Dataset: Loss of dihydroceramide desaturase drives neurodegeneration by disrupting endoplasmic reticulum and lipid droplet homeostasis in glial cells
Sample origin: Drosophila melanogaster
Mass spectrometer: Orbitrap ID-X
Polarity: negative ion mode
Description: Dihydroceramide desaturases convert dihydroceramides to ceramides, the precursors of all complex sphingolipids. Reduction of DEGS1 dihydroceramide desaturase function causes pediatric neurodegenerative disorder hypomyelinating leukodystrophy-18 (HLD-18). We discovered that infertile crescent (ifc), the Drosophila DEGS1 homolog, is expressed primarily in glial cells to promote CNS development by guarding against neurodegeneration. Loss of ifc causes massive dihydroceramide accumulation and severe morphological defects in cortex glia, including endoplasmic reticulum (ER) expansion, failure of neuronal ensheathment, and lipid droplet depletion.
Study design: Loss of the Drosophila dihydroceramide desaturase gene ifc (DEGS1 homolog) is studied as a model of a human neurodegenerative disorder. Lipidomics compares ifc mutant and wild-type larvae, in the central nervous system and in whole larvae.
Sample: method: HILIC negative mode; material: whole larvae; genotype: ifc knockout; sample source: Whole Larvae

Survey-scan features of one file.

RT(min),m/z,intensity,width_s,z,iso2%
0.88,156.067,1.2e5,5,-,-
0.88,112.052,1.1e5,27,-,-
0.88,132.030,8.0e4,4,-,-
0.88,695.450,6.2e4,4,-,-
0.88,88.557,6.0e4,4,-,-
0.88,224.174,5.8e4,5,-,-
0.88,202.010,1.4e5,3,-,-
0.88,88.040,1.4e5,5,-,-
0.88,334.213,1.3e5,4,-,-
0.88,102.056,1.1e5,3,-,-
0.88,198.114,8.9e4,4,-,-
0.88,169.124,7.9e4,5,-,-
0.88,290.117,7.2e4,4,-,-
0.88,212.129,7.0e4,5,-,-
0.88,144.111,6.9e4,7,-,-
0.89,163.077,1.7e5,5,-,-
0.89,697.466,1.5e5,4,-,-
0.89,669.434,1.4e5,4,-,-
0.89,709.466,1.2e5,3,-,-
0.89,567.287,1.1e5,4,-,-
0.89,159.103,7.7e4,4,-,-
0.89,712.486,6.9e4,2,-,-
0.89,198.187,6.6e4,2,-,-
0.89,116.929,6.6e4,15,-,-
0.89,88.558,4.9e4,2,-,-
0.90,312.182,1.5e5,4,-,-
0.90,213.150,1.4e5,9,-,-
0.90,199.176,1.4e5,3,-,-
0.90,254.104,1.2e5,4,-,-
0.90,185.119,5.8e4,7,-,-
0.91,215.165,1.6e5,4,-,-
0.91,259.192,1.3e5,5,-,-
0.91,177.621,1.2e5,6,-,-
0.91,195.176,9.4e4,3,-,-
0.91,215.193,7.1e4,3,-,-
0.91,145.087,5.9e4,5,-,-
0.91,177.614,1.7e5,2,-,-
0.91,834.524,1.5e5,3,1,-
0.91,352.212,1.2e5,4,-,-
0.91,134.047,5.2e4,2,-,-
0.92,316.204,1.0e5,2,-,-
0.92,277.156,6.8e4,3,-,-
0.92,260.638,4.2e4,3,-,-
0.93,162.595,2.0e5,5,2,-
0.93,146.046,1.7e5,1,-,-
0.93,201.071,9.5e4,3,-,-
0.93,112.986,9.2e4,10,-,-
0.93,496.270,6.5e4,2,-,-
0.93,182.046,6.5e4,4,-,-
0.94,571.290,1.4e5,3,1,-
0.94,494.254,5.1e4,3,-,-
0.94,155.108,3.9e4,4,-,-
0.94,201.114,3.6e4,5,-,-
0.94,138.031,3.1e4,6,-,-
0.95,83.025,1.4e5,8,-,-
0.95,257.176,1.1e5,6,-,-
0.95,171.012,1.1e5,4,-,-
0.95,242.176,1.0e5,5,-,-
0.95,171.103,8.8e4,7,-,-
0.95,231.160,8.7e4,5,-,-
0.95,229.156,8.0e4,5,-,-
0.95,743.545,6.8e4,7,-,-
0.95,174.060,4.6e4,2,-,-
0.95,543.259,4.6e4,3,-,-
0.95,96.978,4.2e4,3,-,-
0.95,201.150,3.6e4,4,-,-
0.96,76.970,1.3e5,9,-,-
0.96,286.166,5.4e4,3,-,-
0.96,214.109,1.6e5,4,-,-
0.96,740.526,1.5e5,6,-,-
0.96,173.082,8.2e4,5,-,-
0.96,596.294,6.1e4,2,-,-
0.96,267.081,2.8e4,3,-,-
0.96,211.134,2.5e4,3,-,-
0.96,148.040,2.1e4,7,-,-
0.96,132.929,1.7e4,4,-,-
0.96,277.156,1.6e4,2,-,-
0.97,157.087,8.5e4,5,-,-
0.97,202.108,5.5e4,5,-,-
0.97,183.103,3.9e4,4,-,-
0.97,230.140,3.7e4,6,-,-
0.97,127.076,3.4e4,8,-,-
0.97,189.113,2.7e4,5,-,-
0.97,159.030,2.7e4,5,-,-
0.97,199.098,2.2e4,4,-,-
0.97,245.093,1.6e4,5,-,-
0.98,742.540,1.2e5,7,-,-
0.98,196.099,4.3e4,5,-,-
0.98,244.119,3.6e4,4,-,-
0.98,255.160,3.1e4,6,-,-
0.98,744.550,2.3e4,6,-,-
0.98,199.134,2.2e4,4,-,-
0.98,326.208,1.9e4,3,-,-
0.98,127.051,1.7e4,3,-,-
0.98,738.510,9.4e4,6,1,-
0.98,135.045,7.9e4,5,-,-
0.98,697.291,7.7e4,3,-,-
0.98,172.098,7.2e4,5,-,-
0.98,741.530,7.1e4,6,-,-
0.98,655.422,3.0e4,2,-,-
